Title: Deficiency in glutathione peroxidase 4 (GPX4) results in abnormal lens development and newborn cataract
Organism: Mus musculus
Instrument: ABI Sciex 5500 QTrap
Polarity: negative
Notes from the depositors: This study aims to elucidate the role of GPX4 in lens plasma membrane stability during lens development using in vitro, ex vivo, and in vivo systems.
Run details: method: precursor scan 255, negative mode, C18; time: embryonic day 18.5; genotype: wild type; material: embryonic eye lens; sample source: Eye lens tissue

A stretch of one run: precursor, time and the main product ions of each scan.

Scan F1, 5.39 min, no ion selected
ABUNDANT: 355.94,453.50,540.14
LESS ABUNDANT: 302.91,319.25,340.79,360.82,385.18,442.00,480.22,491.43,514.00,763.75,805.25
LOW ABUNDANCE: 668.60,717.88

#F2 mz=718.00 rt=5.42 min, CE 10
ABUNDANT: 717.90
LESS ABUNDANT: 298.95,324.00,356.95,360.96,372.98,385.95,394.00,398.96,401.07,403.99,413.96,420.98,426.95,431.88,460.89,463.98,465.91,473.98,475.99,490.10,511.96,513.95,533.88,553.88,555.95,573.95,589.89,597.89,617.89,620.17,637.90,657.91,677.97,697.85,718.20

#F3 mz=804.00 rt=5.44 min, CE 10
ABUNDANT: 617.90,744.44,803.88
LESS ABUNDANT: 281.25,326.95,335.85,340.05,385.03,409.98,413.81,440.10,457.86,466.95,480.05,488.83,495.85,500.88,508.91,531.96,544.38,554.92,559.87,571.92,600.00,640.01,664.05,705.77,723.90,743.81
LOW ABUNDANCE: 318.97,360.04,443.08,551.88,579.85,615.89,679.93

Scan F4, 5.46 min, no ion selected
ABUNDANT: 540.43
LESS ABUNDANT: 334.00,338.78,358.87,400.50,452.00,463.00,505.40,778.94
LOW ABUNDANCE: 315.07,320.50,324.75,386.71,479.92,730.60,750.60,804.71

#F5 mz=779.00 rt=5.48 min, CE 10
ABUNDANT: 440.92,452.93,474.90,486.89,490.95,494.94,524.90,530.96,554.94,574.89,594.90,618.91,658.90,678.86,758.88,778.83
LESS ABUNDANT: 306.95,412.98,418.91,447.00,458.89,504.86,510.92,514.92,534.90,536.92,578.89,582.83,587.05,598.86,614.89,634.95,698.83,718.86,738.82,778.97

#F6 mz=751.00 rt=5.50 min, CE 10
ABUNDANT: 630.97,710.94,730.84,750.84
LESS ABUNDANT: 319.03,321.06,330.96,336.99,358.98,361.07,373.06,374.94,380.91,392.90,396.99,400.98,428.95,430.97,434.91,436.93,449.06,465.00,466.86,470.92,499.00,502.92,506.91,526.89,546.91,564.86,586.87,594.86,622.91,650.84,712.81,732.81

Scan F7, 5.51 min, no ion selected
ABUNDANT: 540.18,578.00
LESS ABUNDANT: 303.25,318.64,339.00,341.80,424.82,431.40,465.20,480.30,512.50,532.36,779.00
LOW ABUNDANCE: 314.50,414.71,805.00

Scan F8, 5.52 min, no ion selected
ABUNDANT: 431.25,540.37,559.94
LESS ABUNDANT: 302.00,320.00,330.24,341.19,358.82,377.56,388.20,483.00,705.00
LOW ABUNDANCE: 363.15,367.50,402.40,479.88,513.50,556.57,779.00

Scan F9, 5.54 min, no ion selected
ABUNDANT: 359.06,450.88,540.48
LESS ABUNDANT: 302.60,312.60,342.78,388.60,406.24,480.15,516.71,531.24,582.00,778.71
LOW ABUNDANCE: 444.29,490.00,548.29

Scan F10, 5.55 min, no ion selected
ABUNDANT: 540.27,776.55
LESS ABUNDANT: 304.20,325.29,335.40,340.89,358.89,362.75,406.00,429.00,454.60,480.36
LOW ABUNDANCE: 366.50,380.80

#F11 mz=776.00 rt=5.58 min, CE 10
ABUNDANT: 551.86,695.97,775.82
LESS ABUNDANT: 315.94,341.04,353.95,357.02,398.02,398.94,404.10,410.00,415.91,462.92,469.85,478.89,484.86,488.00,503.95,505.94,511.90,513.91,531.89,544.03,547.87,549.84,571.92,591.82,611.95,616.00,635.90,655.85,675.86,715.86,735.86,755.80,776.31

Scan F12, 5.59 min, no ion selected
ABUNDANT: 540.55
LESS ABUNDANT: 327.17,341.58,400.00,423.00,430.00,451.40,480.04,778.94
LOW ABUNDANCE: 358.88,445.88,513.60

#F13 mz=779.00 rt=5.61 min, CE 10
ABUNDANT: 341.03,488.94,528.89,564.87,574.91,678.93,778.84
LESS ABUNDANT: 325.04,335.06,345.00,385.03,388.95,393.94,398.98,406.05,432.95,452.85,458.96,474.83,490.92,492.92,494.97,496.94,498.85,506.86,534.87,551.03,554.93,595.00,614.99,634.95,642.96,659.09,698.91,718.94,738.86

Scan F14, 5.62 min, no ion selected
ABUNDANT: 318.60,404.88,540.73
LESS ABUNDANT: 341.67,360.43,392.60,436.00,444.89,483.75,528.00,780.71,804.57
LOW ABUNDANCE: 334.00,398.00,506.50,551.29

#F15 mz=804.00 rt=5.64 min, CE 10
ABUNDANT: 398.95,495.92,696.02,783.90,803.79
LESS ABUNDANT: 281.18,299.99,309.04,313.95,341.00,388.94,414.85,424.99,431.99,453.94,461.88,465.93,486.04,491.95,493.98,515.90,524.95,533.85,535.98,540.64,556.92,559.95,562.03,567.91,575.90,595.88,617.86,619.92,639.83,663.84,744.40

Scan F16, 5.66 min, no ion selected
ABUNDANT: 302.89,540.33
LESS ABUNDANT: 340.29,358.50,362.12,387.31,414.18,423.21,445.88,453.00,533.43
LOW ABUNDANCE: 523.00,598.36

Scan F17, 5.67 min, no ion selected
ABUNDANT: 322.42,400.00
LESS ABUNDANT: 341.00,358.96,383.20,418.87,445.82,532.09,540.05,778.46
LOW ABUNDANCE: 334.50,427.29,510.50,590.50,717.00

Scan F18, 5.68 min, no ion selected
ABUNDANT: 540.50,742.67
LESS ABUNDANT: 302.38,321.28,359.12,379.40,387.57,441.80,480.50,673.43,699.40,778.60,805.31
LOW ABUNDANCE: 373.50,485.15,532.20

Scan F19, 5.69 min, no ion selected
ABUNDANT: 358.96,514.12,540.38,664.79,806.50
LESS ABUNDANT: 340.89,379.40,390.60,396.00,402.50,418.00,442.40,452.86,480.71,490.69,499.18,528.20,532.00,558.25,778.85

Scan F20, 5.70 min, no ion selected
ABUNDANT: 319.06,337.86,359.86,489.31,499.20,540.88
LESS ABUNDANT: 302.71,322.92,371.00,378.71,432.43,480.31,519.50,577.60,716.44,779.25,806.00
LOW ABUNDANCE: 390.29,410.50,427.50,443.29,467.29,531.50

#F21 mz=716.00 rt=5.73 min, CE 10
ABUNDANT: 715.87
LESS ABUNDANT: 302.25,337.01,350.98,359.00,378.94,398.95,401.94,414.95,418.95,435.04,445.92,448.91,451.92,461.92,471.90,491.92,493.92,502.03,504.08,507.90,511.98,513.89,527.98,529.89,555.86,571.93,611.96,615.83,635.87,647.82,655.88,675.89,677.88,695.91,697.84

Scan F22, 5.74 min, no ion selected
ABUNDANT: 322.50,339.00,391.00,440.20,540.83,777.88
LESS ABUNDANT: 357.83,362.82,408.00,417.78,694.80,806.00
LOW ABUNDANCE: 422.29

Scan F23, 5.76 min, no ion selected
ABUNDANT: 343.85,358.36,419.09,428.00,532.00
LESS ABUNDANT: 315.25,398.14,464.33,539.64,716.24,776.36
LOW ABUNDANCE: 302.00,322.80,354.50,371.50,410.71,507.29

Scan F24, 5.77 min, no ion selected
ABUNDANT: 424.16,540.00
LESS ABUNDANT: 302.82,321.46,358.50,399.64,482.46,513.82,532.24,597.50,778.54
LOW ABUNDANCE: 378.76,383.71,719.80

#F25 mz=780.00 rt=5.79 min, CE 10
ABUNDANT: 298.15,402.95,411.97,440.87,537.82,551.80,631.95,679.80,699.86,719.92,759.90,779.85
LESS ABUNDANT: 170.05,304.96,325.05,360.02,430.91,452.94,468.06,475.91,478.01,479.88,482.89,498.90,509.92,515.94,527.88,555.97,573.86,576.05,595.92,596.37,617.98,659.96,695.93,739.80

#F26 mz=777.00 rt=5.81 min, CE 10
ABUNDANT: 314.95,410.99,512.86,592.94,612.92,776.89
LESS ABUNDANT: 311.08,320.95,332.95,341.05,393.01,393.98,404.98,412.92,424.93,456.90,462.86,492.85,500.99,508.85,518.93,527.98,532.87,550.88,552.90,554.97,568.94,572.93,576.90,589.04,597.91,614.92,652.91,676.85,738.93,756.79

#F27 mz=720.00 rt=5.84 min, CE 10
ABUNDANT: 495.98,719.99
LESS ABUNDANT: 307.99,321.10,325.00,335.02,341.05,343.06,357.98,362.97,371.00,383.01,391.10,402.94,413.92,415.83,445.91,446.95,451.91,453.98,475.87,483.90,509.90,515.95,535.84,559.96,569.85,571.86,575.87,577.91,579.99,595.97,619.96,621.97,679.85,699.91

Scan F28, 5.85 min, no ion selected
ABUNDANT: 327.00,337.91,359.09,363.17
LESS ABUNDANT: 303.11,343.46,397.24,446.25,510.00,515.83,540.55,780.17
LOW ABUNDANCE: 495.80

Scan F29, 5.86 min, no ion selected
ABUNDANT: 302.43,339.67,397.00,404.88,479.42,491.75,540.44
LESS ABUNDANT: 314.00,343.00,358.95,380.43,427.50,445.00,460.00,701.00,776.64

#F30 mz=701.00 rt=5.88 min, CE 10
ABUNDANT: 456.93,476.95,496.96,680.90,700.86
LESS ABUNDANT: 307.05,322.95,330.93,335.94,360.95,376.96,382.96,389.01,396.96,401.03,403.04,425.07,426.95,428.91,436.95,469.04,472.99,474.89,482.95,492.96,497.20,516.90,536.86,556.95,560.89,574.95,576.90,580.94,600.87,640.88,660.86

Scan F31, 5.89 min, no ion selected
ABUNDANT: 358.73,371.29,778.51,804.45
LESS ABUNDANT: 301.80,314.15,318.29,339.86,343.00,384.00,404.80,419.00,428.80,452.64,480.20,517.78,532.20,540.11,628.29,694.29
LOW ABUNDANCE: 501.50

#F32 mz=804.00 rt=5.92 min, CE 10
ABUNDANT: 414.11,426.94,547.90,581.92,599.87,723.90,783.83,803.79,803.99
LESS ABUNDANT: 255.12,281.25,302.89,314.04,354.99,405.92,411.94,439.99,467.00,491.90,506.25,511.08,513.90,517.84,520.04,532.92,543.89,544.96,580.40,597.86,619.91,659.82,663.89,703.90,720.10,744.42,763.80

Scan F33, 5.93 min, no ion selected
ABUNDANT: 358.85
LESS ABUNDANT: 339.67,342.68,354.25,378.64,466.69,479.73,805.17
LOW ABUNDANCE: 385.50,428.82,512.29,605.29,641.85,701.20

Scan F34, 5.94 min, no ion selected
ABUNDANT: 358.83,443.09
LESS ABUNDANT: 398.64,406.60,418.00,424.56,429.64,449.40,540.25,672.20,717.71,747.00,804.58
LOW ABUNDANCE: 342.50,390.50

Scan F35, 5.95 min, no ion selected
ABUNDANT: 358.46,427.21
LESS ABUNDANT: 321.14,342.43,348.91,405.57,420.43,462.00,482.43,513.31,607.00,629.67
LOW ABUNDANCE: 387.40,401.20,432.60,532.50,595.50,694.71,733.67

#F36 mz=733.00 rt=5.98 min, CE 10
ABUNDANT: 548.95,652.87,712.89,732.89
LESS ABUNDANT: 323.06,379.06,380.98,382.99,388.99,399.13,403.20,414.90,420.90,434.96,446.87,454.93,456.96,472.87,484.91,498.90,503.00,504.90,506.95,508.89,522.84,526.89,528.96,552.93,567.03,568.84,590.84,592.89,608.91,612.85,632.93,692.95

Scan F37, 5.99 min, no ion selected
ABUNDANT: 371.00,380.82,417.73,458.00
LESS ABUNDANT: 303.76,314.00,319.25,339.81,440.50,451.64,480.50,540.71,566.80,718.40,744.71,778.17,806.00,812.64
LOW ABUNDANCE: 364.50

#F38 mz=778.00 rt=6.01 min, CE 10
ABUNDANT: 255.20,360.91,718.38,757.89,777.87
LESS ABUNDANT: 199.00,334.99,378.95,383.96,392.08,420.93,430.94,440.85,445.90,459.80,460.92,464.98,467.80,480.20,486.99,497.86,508.00,522.08,523.89,525.82,533.89,545.87,551.88,554.87,567.88,569.89,583.98,617.85,637.93,717.90,759.84

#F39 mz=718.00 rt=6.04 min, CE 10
ABUNDANT: 677.93,717.91
LESS ABUNDANT: 313.10,314.97,324.03,342.95,360.01,363.12,378.89,384.90,400.98,418.99,420.95,434.03,453.91,458.91,473.92,485.95,489.97,491.90,493.95,509.93,531.92,533.94,544.90,549.85,551.97,553.89,573.91,577.95,593.92,597.84,637.93,653.94,657.87,697.85

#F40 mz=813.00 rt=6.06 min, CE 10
ABUNDANT: 648.92,672.89,812.83
LESS ABUNDANT: 331.05,353.00,368.99,372.96,382.95,390.95,392.94,460.93,462.89,468.97,478.87,482.89,490.95,492.85,512.85,526.93,531.00,548.89,556.89,568.91,584.88,588.90,604.90,606.89,608.85,612.97,626.89,628.92,664.78,692.82,732.85,752.94,792.84
